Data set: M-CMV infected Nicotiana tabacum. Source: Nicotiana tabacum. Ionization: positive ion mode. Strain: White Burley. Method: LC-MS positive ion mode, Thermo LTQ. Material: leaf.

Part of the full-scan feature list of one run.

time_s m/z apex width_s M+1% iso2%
33 587.9 2.0e4 4 - -
33 476.9 1.9e4 4 - -
33 620.3 1.9e4 3 - -
33 650.0 1.9e4 2 - -
33 478.7 1.9e4 4 - -
33 509.3 1.9e4 3 - -
33 565.1 1.8e4 3 - -
33 827.5 1.8e4 4 - -
33 808.4 1.8e4 7 - -
33 437.7 1.8e4 3 - -
33 334.8 1.7e4 5 - -
33 838.5 1.7e4 3 - -
33 902.8 1.6e4 4 - -
33 915.0 1.6e4 5 - -
33 492.7 1.5e4 8 - -
33 775.6 1.4e4 3 - -
33 667.4 1.3e4 6 - -
33 974.2 1.3e4 4 - -
33 400.5 6.5e4 3 - -
33 348.8 6.3e4 3 - -
33 183.0 6.0e4 3 - -
33 401.6 5.4e4 5 - -
33 252.5 5.2e4 4 - -
33 160.0 4.4e4 4 - -
33 496.8 4.2e4 3 - -
33 364.2 3.6e4 3 - -
33 551.7 3.5e4 5 - -
33 630.0 3.3e4 4 51 -
33 591.7 3.3e4 2 - -
33 488.0 3.3e4 5 - -
33 673.4 3.2e4 2 - -
33 205.9 3.2e4 2 - -
33 759.0 3.1e4 3 - -
33 190.5 2.9e4 5 - -
33 480.8 2.9e4 3 - -
33 768.4 2.8e4 3 - -
33 174.1 2.8e4 4 - -
33 841.1 2.7e4 2 - -
33 587.3 2.7e4 5 - -
33 532.2 2.6e4 3 - -
33 231.0 2.6e4 3 - -
33 717.5 2.6e4 3 - -
33 428.9 2.5e4 5 - -
33 609.4 2.5e4 4 - -
33 646.9 2.5e4 4 - -
33 275.9 2.5e4 3 - -
33 399.0 2.4e4 3 - -
33 703.3 2.3e4 2 - -
33 711.6 2.3e4 3 - -
33 653.8 2.1e4 5 - -
33 318.2 2.1e4 7 - -
33 836.1 2.0e4 2 - -
33 744.7 2.0e4 5 - -
33 732.9 1.8e4 5 72 -
33 432.5 1.8e4 4 - -
33 462.9 1.8e4 4 - -
33 439.0 1.7e4 5 - -
33 747.0 1.7e4 4 - -
33 845.4 1.5e4 3 - -
33 485.0 1.5e4 6 - -
33 638.4 1.5e4 5 - -
33 549.9 1.4e4 5 - -
33 612.5 1.4e4 3 - -
33 471.0 1.3e4 6 - -
33 833.8 1.3e4 3 - -
33 248.1 6.9e4 5 - -
33 192.8 6.6e4 4 - -
33 249.9 5.9e4 5 - -
33 305.0 5.4e4 5 - -
33 515.0 5.2e4 4 - -
33 198.2 5.1e4 3 - -
33 416.1 4.9e4 5 - -
33 496.0 4.7e4 5 - -
33 142.9 4.6e4 4 - -
33 347.3 3.6e4 4 - -
33 601.2 3.6e4 4 - -
33 161.0 3.5e4 4 - -
33 306.1 3.4e4 4 - -
33 674.4 3.4e4 4 - -
33 276.7 3.3e4 3 - -
33 664.4 3.2e4 3 - -
33 557.0 3.0e4 7 - -
33 368.1 3.0e4 4 - -
33 451.6 2.9e4 1 - -
33 774.1 2.8e4 3 - -
33 909.1 2.8e4 3 - -
33 747.9 2.6e4 5 - -
33 681.7 2.6e4 2 - -
33 916.5 2.6e4 4 - -
33 436.6 2.2e4 3 - -
33 404.5 2.2e4 3 - -
33 637.1 2.2e4 4 - -
33 475.7 2.2e4 4 - -
33 683.0 2.1e4 5 - -
33 776.2 2.1e4 5 - -
33 425.5 1.9e4 2 - -
33 633.9 1.9e4 7 - -
33 868.3 1.9e4 2 - -
33 469.1 1.8e4 6 - -
33 307.1 1.8e4 4 - -
33 532.8 1.7e4 5 - -
33 389.1 1.7e4 4 - -
33 777.5 1.7e4 4 - -
33 273.2 1.6e4 4 - -
33 713.1 1.5e4 4 - -
33 843.9 1.5e4 3 - -
33 696.7 1.3e4 3 - -
33 579.0 1.3e4 2 - -
33 269.2 1.3e4 5 - -
34 177.0 5.5e4 4 - -
34 513.1 4.8e4 4 - -
34 445.0 4.6e4 5 - -
34 443.0 4.1e4 4 - -
34 216.9 3.9e4 5 - -
34 529.0 3.8e4 8 - -
34 603.1 3.8e4 3 - -
34 117.1 3.6e4 5 - -
34 264.0 3.3e4 5 - -
34 662.7 3.2e4 2 - -
34 460.1 3.2e4 3 - -
34 472.4 3.0e4 5 - -
34 611.1 3.0e4 4 - -
34 529.8 2.9e4 3 - -
34 566.6 2.8e4 3 - -
34 574.1 2.7e4 4 - -
34 349.8 2.5e4 4 - -
34 651.9 2.5e4 6 - -
34 557.9 2.4e4 5 - -
34 517.0 2.3e4 6 - -
34 590.7 2.3e4 5 - -
34 720.5 2.2e4 3 - -
34 255.1 2.2e4 4 - -
34 531.8 2.2e4 5 - -
34 755.2 2.1e4 5 - -
34 466.3 2.1e4 3 - -
34 571.6 2.0e4 4 - -
34 871.8 2.0e4 3 - -
34 692.9 1.9e4 4 - -
34 408.5 1.9e4 4 - -
34 628.1 1.9e4 5 - -
34 501.7 1.9e4 3 - -
34 546.4 1.8e4 5 - -
34 646.0 1.7e4 5 - -
34 884.0 1.7e4 8 - -
34 639.2 1.6e4 6 - -
34 974.9 1.6e4 4 - -
34 701.7 1.5e4 6 - -
34 469.8 1.4e4 5 - -
34 793.5 1.4e4 6 - -
34 430.6 5.6e4 2 - -
34 264.8 4.6e4 4 - -
34 332.7 3.2e4 5 - -
34 553.1 2.9e4 4 - -
34 814.2 2.7e4 4 - -
34 524.1 2.7e4 5 - -
34 424.7 2.5e4 2 - -
34 553.9 2.3e4 5 58 -
34 258.8 2.3e4 4 - -
34 302.6 2.2e4 4 - -
34 568.7 2.1e4 4 - -
34 699.7 2.1e4 5 - -
34 693.7 2.0e4 4 - -
34 527.2 2.0e4 5 - -
34 599.1 1.9e4 3 - -
34 729.2 1.9e4 2 - -
34 254.5 1.9e4 3 - -
34 582.0 1.9e4 2 - -
34 362.0 1.7e4 5 - -
34 421.8 1.7e4 3 - -
34 960.3 1.4e4 4 - -
34 809.0 1.4e4 3 - -
35 414.8 3.4e4 4 - -
35 544.3 3.3e4 2 - -
35 629.2 3.1e4 2 - -
35 670.8 3.0e4 3 - -
35 634.3 2.9e4 3 - -
35 403.5 2.8e4 5 - -
35 635.8 2.7e4 3 - -
35 624.1 2.4e4 3 - -
35 596.9 2.3e4 3 - -
35 617.0 2.0e4 5 - -
35 829.6 1.9e4 2 - -
35 784.3 1.9e4 3 - -
35 684.6 1.6e4 2 - -
35 580.9 1.5e4 7 - -
35 318.9 1.4e4 6 - -
35 545.8 3.6e4 5 - -
35 503.7 2.0e4 3 - -
35 809.8 1.8e4 7 - -
35 770.2 1.8e4 5 - -
35 284.2 1.7e4 2 - -
35 765.4 1.6e4 3 - -
35 724.6 1.5e4 4 - -
35 454.1 1.3e4 2 - -
35 289.0 1.3e4 3 - -
35 317.2 5.1e4 4 - -
35 300.7 3.8e4 3 - -
35 568.0 1.5e4 2 - -
35 369.1 1.4e4 2 - -
35 455.1 1.3e4 6 - -
